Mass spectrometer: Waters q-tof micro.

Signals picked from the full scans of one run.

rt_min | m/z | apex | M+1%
3.54 | 812.524 | 8.6e3 | 47
3.54 | 750.506 | 2.6e3 | -
3.54 | 713.496 | 2.4e3 | -
3.55 | 802.531 | 3.2e3 | -
3.55 | 716.464 | 9.8e3 | 37
3.55 | 768.479 | 3.6e3 | 51
3.55 | 736.565 | 2.0e3 | -
3.55 | 504.438 | 1.4e3 | -
3.55 | 920.536 | 1.9e3 | -
3.56 | 818.502 | 1.5e3 | -
3.56 | 868.525 | 5.8e3 | 58
3.57 | 854.560 | 2.8e3 | 29
3.57 | 833.578 | 3.5e3 | -
3.57 | 838.537 | 2.6e3 | 54
3.57 | 717.525 | 2.5e3 | -
3.57 | 768.565 | 1.4e3 | -
3.57 | 921.555 | 1.4e3 | -
3.58 | 792.494 | 3.3e3 | -
3.58 | 794.492 | 5.0e3 | 36
3.58 | 742.543 | 4.7e3 | -
3.58 | 740.511 | 1.4e3 | -
3.59 | 881.516 | 4.6e3 | -
3.59 | 791.539 | 1.4e3 | -
3.59 | 742.480 | 1.2e4 | 41
3.59 | 776.521 | 1.1e4 | 49
3.59 | 793.496 | 1.8e3 | -
3.59 | 826.547 | 1.8e3 | -
3.59 | 738.502 | 1.4e3 | -
3.59 | 762.508 | 1.2e4 | 47
3.59 | 184.074 | 7.9e3 | -
3.60 | 876.559 | 1.2e4 | 54
3.60 | 549.487 | 8.5e3 | 42
3.60 | 650.511 | 7.5e3 | -
3.60 | 739.515 | 5.2e3 | -
3.60 | 882.514 | 2.2e3 | 38
3.60 | 531.404 | 1.9e3 | -
3.60 | 809.517 | 1.8e3 | 60
3.60 | 714.543 | 1.6e3 | -
3.60 | 764.535 | 3.4e3 | -
3.60 | 929.594 | 1.9e3 | -
3.60 | 660.492 | 1.4e3 | 50
3.61 | 906.598 | 2.5e3 | -
3.61 | 651.531 | 1.1e4 | -
3.61 | 878.568 | 8.4e3 | 46
3.61 | 490.460 | 4.8e3 | 41
3.61 | 768.551 | 4.7e3 | 48
3.62 | 894.542 | 2.5e3 | 61
3.62 | 923.507 | 2.3e3 | -
3.62 | 581.311 | 1.7e3 | -
3.62 | 857.506 | 1.4e3 | -
3.62 | 835.533 | 1.1e4 | 51
3.62 | 708.537 | 1.6e3 | -
3.62 | 530.457 | 1.5e3 | -
3.62 | 652.536 | 4.9e3 | -
3.62 | 928.591 | 3.3e3 | -
3.62 | 339.289 | 3.1e3 | 27
3.62 | 844.516 | 2.4e3 | -
3.62 | 929.514 | 2.0e3 | 44
3.63 | 930.598 | 2.2e3 | 46
3.63 | 784.568 | 2.0e3 | -
3.63 | 911.564 | 4.9e3 | 56
3.63 | 734.561 | 3.1e3 | -
3.63 | 838.601 | 1.6e3 | 37
3.63 | 880.585 | 7.5e3 | -
3.63 | 818.510 | 7.0e3 | 51
3.64 | 538.289 | 2.7e3 | -
3.65 | 764.555 | 3.3e3 | -
3.65 | 770.487 | 2.6e3 | -
3.65 | 770.518 | 1.6e3 | -
3.65 | 881.589 | 3.3e3 | -
3.65 | 385.346 | 2.3e3 | -
3.66 | 1155.735 | 2.4e3 | -
3.66 | 789.590 | 1.4e3 | -
3.66 | 734.562 | 5.3e3 | 33
3.67 | 742.531 | 7.1e3 | -
3.67 | 788.587 | 3.2e3 | -
3.67 | 681.487 | 1.6e3 | 58
3.67 | 686.511 | 2.1e3 | -
3.67 | 762.567 | 1.7e3 | 57
3.67 | 894.551 | 1.7e3 | -
3.67 | 676.528 | 1.4e3 | -
3.68 | 523.468 | 1.4e3 | -
3.68 | 763.519 | 1.9e3 | -
3.68 | 681.499 | 1.5e3 | -
3.69 | 769.559 | 1.9e3 | -
3.69 | 820.609 | 1.4e3 | -
3.69 | 894.534 | 1.9e3 | 70
3.69 | 764.571 | 1.8e3 | -
3.69 | 742.479 | 7.1e3 | 58
3.69 | 703.554 | 4.1e3 | -
3.69 | 776.513 | 1.5e3 | -
3.69 | 795.494 | 1.4e3 | -
3.70 | 600.506 | 2.1e3 | -
3.70 | 878.571 | 7.0e3 | -
3.70 | 857.511 | 1.4e3 | -
3.70 | 724.540 | 1.4e3 | -
3.70 | 837.528 | 1.4e3 | -
3.71 | 778.597 | 1.5e3 | -
3.71 | 831.571 | 4.2e3 | -
3.71 | 819.502 | 1.8e3 | -
3.71 | 768.560 | 3.1e3 | -
3.71 | 577.511 | 2.2e3 | -
3.71 | 771.517 | 2.1e3 | 36
3.71 | 703.568 | 1.9e3 | -
3.72 | 748.522 | 1.7e3 | -
3.72 | 788.526 | 1.1e4 | 51
3.72 | 789.598 | 1.8e3 | -
3.72 | 747.510 | 1.5e3 | -
3.72 | 837.506 | 1.4e3 | -
3.73 | 716.523 | 7.9e3 | 41
3.73 | 770.499 | 4.2e3 | -
3.73 | 788.581 | 2.2e3 | -
3.73 | 810.505 | 1.4e3 | -
3.73 | 844.528 | 7.9e3 | -
3.73 | 708.548 | 3.0e3 | -
3.73 | 796.523 | 1.8e3 | -
3.74 | 861.549 | 7.6e3 | 61
3.74 | 654.531 | 4.5e3 | 38
3.74 | 712.493 | 2.3e3 | -
3.74 | 897.536 | 1.5e3 | -
3.74 | 750.560 | 2.1e3 | 47
3.74 | 673.548 | 1.9e3 | -
3.74 | 694.523 | 3.8e3 | 40
3.74 | 883.526 | 2.4e3 | 52
3.74 | 897.546 | 1.8e3 | -
3.75 | 742.539 | 7.7e3 | 43
3.75 | 845.529 | 4.2e3 | -
3.75 | 655.535 | 1.9e3 | -
3.75 | 871.541 | 1.8e3 | 37
3.75 | 864.625 | 1.4e3 | -
3.76 | 764.555 | 1.0e4 | 60
3.76 | 814.540 | 7.6e3 | 51
3.76 | 840.553 | 3.2e3 | -
3.76 | 740.553 | 4.3e3 | -
3.76 | 776.558 | 1.6e3 | -
3.76 | 724.545 | 1.7e3 | -
3.76 | 797.514 | 1.4e3 | -
3.77 | 846.527 | 7.6e3 | -
3.77 | 841.553 | 1.6e3 | -
3.77 | 836.552 | 1.4e3 | -
3.77 | 692.524 | 1.0e4 | 41
3.77 | 796.522 | 4.5e3 | -
3.77 | 810.594 | 3.7e3 | 38
3.77 | 814.605 | 3.2e3 | 47
3.77 | 741.561 | 1.8e3 | -
3.77 | 896.541 | 3.3e3 | -
3.77 | 723.541 | 3.3e3 | -
3.77 | 818.499 | 3.2e3 | -
3.77 | 688.524 | 3.2e3 | -
3.77 | 907.520 | 1.7e3 | 79
3.78 | 677.558 | 4.9e3 | 44
3.78 | 847.527 | 3.2e3 | -
3.78 | 736.581 | 1.9e3 | -
3.78 | 790.574 | 1.2e4 | 47
3.78 | 689.537 | 1.8e3 | -
3.78 | 738.510 | 1.2e4 | 53
3.78 | 765.532 | 4.3e3 | 61
3.78 | 769.557 | 4.0e3 | 26
3.78 | 788.587 | 1.9e3 | 39
3.78 | 613.520 | 1.9e3 | 52
3.78 | 903.588 | 1.5e3 | -
3.79 | 518.494 | 1.9e3 | -
3.79 | 736.516 | 3.8e3 | -
3.79 | 714.539 | 2.7e3 | 39
3.79 | 720.537 | 9.9e3 | -
3.79 | 698.558 | 6.9e3 | 44
3.79 | 870.532 | 4.5e3 | 48
3.80 | 680.546 | 6.7e3 | 51
3.80 | 838.609 | 2.0e3 | -
3.80 | 908.613 | 1.5e3 | -
3.80 | 760.493 | 1.4e3 | -
3.80 | 818.511 | 8.5e3 | 69
3.80 | 688.492 | 7.1e3 | 35
3.80 | 549.490 | 1.9e3 | 29
3.80 | 737.513 | 1.5e3 | -
3.81 | 819.588 | 1.7e3 | -
3.81 | 864.619 | 1.4e3 | -
3.81 | 721.492 | 1.3e3 | -
3.82 | 720.503 | 4.4e3 | -
3.82 | 734.562 | 1.7e3 | -
3.83 | 742.483 | 1.9e3 | 34
3.83 | 879.582 | 1.9e3 | -
3.83 | 792.547 | 1.4e3 | -
3.83 | 662.508 | 3.2e3 | -
3.83 | 313.276 | 1.4e3 | -
3.83 | 775.556 | 1.5e3 | -
3.84 | 906.593 | 1.5e3 | -
3.84 | 743.537 | 1.4e3 | -
3.84 | 706.529 | 4.4e3 | -
3.84 | 726.505 | 4.1e3 | -
3.84 | 663.512 | 1.4e3 | -
3.85 | 820.590 | 1.9e3 | -
3.85 | 738.532 | 9.9e3 | 46
3.85 | 861.548 | 4.5e3 | 49
3.85 | 746.515 | 4.3e3 | -
3.85 | 776.558 | 3.8e3 | 44
3.85 | 796.513 | 3.3e3 | -
3.85 | 883.526 | 1.8e3 | -
3.85 | 760.560 | 1.8e3 | -
3.85 | 815.536 | 1.8e3 | -
